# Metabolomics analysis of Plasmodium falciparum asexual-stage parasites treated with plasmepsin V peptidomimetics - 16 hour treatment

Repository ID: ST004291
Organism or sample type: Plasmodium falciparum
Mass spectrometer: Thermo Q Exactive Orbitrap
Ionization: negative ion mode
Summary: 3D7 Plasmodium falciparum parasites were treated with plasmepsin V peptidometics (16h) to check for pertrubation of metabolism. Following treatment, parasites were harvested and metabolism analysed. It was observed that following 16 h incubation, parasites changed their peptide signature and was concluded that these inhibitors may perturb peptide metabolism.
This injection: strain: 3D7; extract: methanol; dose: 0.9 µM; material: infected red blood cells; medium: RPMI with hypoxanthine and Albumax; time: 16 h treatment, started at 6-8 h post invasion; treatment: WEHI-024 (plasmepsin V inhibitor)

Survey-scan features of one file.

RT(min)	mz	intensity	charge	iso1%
27.14	199.910	8.9e4	-	-
27.14	402.813	8.4e4	1	18
27.14	186.921	5.3e4	-	-
27.15	282.870	2.8e5	1	9
27.17	302.866	2.5e5	1	9
27.17	352.840	1.3e5	-	-
27.17	385.826	8.6e4	-	-
27.17	435.800	5.2e4	1	21
27.19	335.852	2.1e5	-	-
27.19	455.796	5.3e4	-	-
27.21	322.862	2.3e5	1	5
27.21	405.822	8.3e4	-	-
27.21	438.808	6.6e4	1	9
27.21	244.904	5.3e4	2	18
27.22	285.878	3.0e5	1	6
27.22	296.884	1.5e5	1	19
27.22	355.848	1.3e5	-	-
27.22	362.854	1.1e5	-	-
27.24	388.834	2.0e5	1	3
27.24	202.919	1.8e5	-	-
27.24	196.936	6.4e4	-	-
27.24	491.790	5.5e4	1	10
27.26	305.875	2.5e5	1	5
27.26	408.830	8.3e4	-	-
27.26	441.816	7.6e4	-	-
27.26	458.805	6.2e4	-	-
27.27	358.857	1.6e5	1	11
27.27	428.827	8.2e4	-	-
27.29	262.907	3.5e5	1	3
27.29	338.861	2.1e5	1	7
27.29	391.843	1.2e5	1	11
27.29	494.798	1.2e5	-	-
27.29	453.830	8.2e4	-	-
27.29	461.813	7.3e4	1	24
27.29	368.872	6.0e4	-	-
27.31	308.883	3.0e5	1	7
27.31	464.821	1.0e5	1	15
27.31	600.763	5.5e4	-	-
27.33	341.869	2.7e5	1	6
27.33	306.897	1.7e5	-	-
27.33	411.839	1.1e5	1	16
27.33	517.803	6.2e4	-	-
27.34	361.865	2.3e5	-	-
27.34	364.874	1.9e5	-	-
27.34	414.847	1.6e5	1	11
27.34	550.789	7.2e4	-	-
27.36	344.878	2.9e5	-	-
27.36	311.892	2.4e5	-	-
27.36	434.843	2.0e5	-	-
27.36	238.913	1.8e5	-	-
27.36	397.860	1.7e5	-	-
27.36	258.909	1.5e5	-	-
27.36	447.834	1.4e5	1	13
27.36	467.829	1.2e5	-	-
27.36	497.807	8.8e4	-	-
27.36	553.797	6.0e4	-	-
27.36	520.811	5.6e4	-	-
27.38	500.815	2.3e5	1	8
27.38	450.842	1.1e5	-	-
27.38	606.780	7.5e4	-	-
27.53	264.908	6.7e4	-	-
27.53	225.198	6.3e4	-	-
27.56	436.845	7.4e4	-	-
27.56	370.872	5.6e4	-	-
27.59	225.124	6.2e4	-	-
27.59	503.824	5.9e4	-	-
27.59	470.838	5.3e4	-	-
27.61	417.856	1.1e5	-	-
27.61	314.900	7.1e4	-	-
27.61	579.813	5.9e4	-	-
27.61	348.387	5.6e4	-	-
27.61	632.795	5.4e4	-	-
27.62	171.139	2.0e5	1	9
27.62	930.691	1.5e5	-	-
27.62	718.763	1.5e5	-	-
27.62	373.885	5.4e4	-	-
27.62	170.997	5.1e4	-	-
27.64	824.727	2.8e5	-	-
27.64	199.007	9.3e4	-	-
27.64	257.176	9.3e4	-	-
27.64	183.139	5.4e4	-	-
27.64	685.779	5.1e4	-	-
27.65	96.970	1.6e5	-	-
27.65	185.155	1.3e5	-	-
27.65	559.814	6.7e4	-	-
27.65	908.710	6.6e4	-	-
27.65	802.745	6.3e4	-	-
27.65	1036.655	6.0e4	-	-
27.65	215.165	5.8e4	-	-
27.67	289.160	8.1e4	-	-
27.67	1014.674	6.3e4	-	-
27.67	568.833	5.9e4	-	-
27.67	534.256	5.8e4	-	-
27.67	335.900	5.7e4	-	-
27.68	224.916	8.8e4	-	-
27.68	158.944	8.8e4	-	-
27.68	107.987	5.9e4	-	-
27.68	290.029	5.6e4	-	-
27.68	230.155	5.4e4	-	-
27.68	305.087	5.4e4	-	-
27.68	306.076	5.4e4	-	-
27.68	348.889	5.3e4	-	-
27.72	531.255	1.8e5	1	39
27.72	246.150	9.6e4	-	-
27.72	95.980	7.7e4	-	-
27.72	389.877	7.2e4	-	-
27.73	137.024	1.2e5	-	-
27.73	401.871	1.0e5	-	-
27.73	652.790	8.4e4	-	-
27.73	145.979	6.7e4	-	-
27.73	96.977	6.5e4	-	-
27.75	533.253	2.2e5	-	-
27.75	228.957	9.0e4	-	-
27.75	695.509	7.4e4	-	-
27.75	307.085	6.6e4	-	-
27.75	656.139	6.3e4	-	-
27.76	488.877	1.1e5	-	-
27.76	286.177	7.4e4	-	-
27.78	209.155	5.2e4	-	-
27.79	157.123	2.5e5	-	-
27.79	391.295	2.0e5	-	-
27.79	492.872	1.4e5	-	-
27.79	206.155	8.4e4	-	-
27.79	129.056	8.1e4	-	-
27.81	490.874	1.8e5	-	-
27.81	220.147	1.4e5	-	-
27.81	263.134	1.2e5	-	-
27.81	154.087	8.6e4	-	-
27.81	295.907	5.2e4	-	-
27.82	495.324	2.3e5	-	-
27.82	233.155	1.7e5	-	-
27.82	145.123	1.7e5	-	-
27.82	190.944	9.1e4	-	-
27.82	126.905	8.6e4	-	-
27.84	340.203	2.7e5	-	-
27.84	138.020	2.7e5	-	-
27.84	453.301	9.2e4	-	-
27.84	481.332	5.2e4	-	-
27.85	225.138	2.3e5	-	-
27.85	235.121	1.6e5	-	-
27.85	206.047	1.5e5	-	-
27.85	137.941	1.1e5	-	-
27.85	229.935	9.9e4	-	-
27.87	160.077	1.3e5	-	-
27.87	462.868	1.1e5	-	-
27.87	133.066	9.0e4	-	-
27.87	241.072	8.8e4	-	-
27.89	225.184	3.1e5	-	-
27.89	207.150	2.2e5	-	-
27.89	221.155	1.5e5	-	-
27.89	225.198	1.3e5	-	-
27.89	512.345	9.2e4	-	-
27.89	211.134	5.5e4	-	-
27.90	597.312	2.0e5	-	-
27.90	287.161	1.9e5	-	-
27.90	284.268	9.9e4	-	-
27.90	167.058	9.7e4	-	-
27.90	152.035	5.4e4	-	-
27.92	250.145	2.7e5	-	-
27.92	213.161	1.4e5	-	-
27.92	169.098	1.3e5	-	-
27.92	267.232	6.0e4	-	-
27.92	242.082	5.2e4	-	-
27.92	314.270	5.2e4	-	-
27.93	381.203	2.6e5	-	-
27.93	91.022	1.9e5	-	-
27.93	239.067	1.8e5	-	-
27.93	229.171	1.7e5	-	-
27.93	205.160	1.1e5	-	-
27.93	717.484	1.1e5	-	-
27.93	128.333	5.9e4	-	-
27.95	791.538	1.8e5	1	57
27.95	749.491	1.5e5	-	-
27.95	96.988	1.2e5	-	-
27.95	312.010	1.0e5	-	-
27.95	292.192	1.0e5	-	-
27.95	656.139	8.0e4	-	-
27.96	517.275	1.8e5	-	-
27.96	215.165	9.8e4	-	-
27.96	188.931	6.9e4	-	-
27.96	714.477	6.3e4	-	-
27.98	112.986	2.0e5	-	-
27.98	482.330	1.6e5	-	-
27.98	165.019	1.5e5	-	-
27.98	623.241	1.1e5	-	-
27.98	313.238	5.9e4	-	-
27.98	335.900	5.6e4	-	-
27.99	212.075	2.6e5	-	-
27.99	309.174	1.7e5	-	-
27.99	281.249	1.5e5	-	-
28.01	237.124	2.2e5	-	-
28.01	619.295	2.1e5	-	-
28.01	721.462	2.0e5	1	29
28.01	580.279	1.1e5	-	-
28.01	194.082	1.0e5	-	-
28.01	452.366	7.1e4	-	-
28.01	382.207	6.8e4	-	-
28.01	929.445	6.4e4	-	-
28.02	199.170	3.3e5	-	-
28.02	451.263	2.9e5	-	-
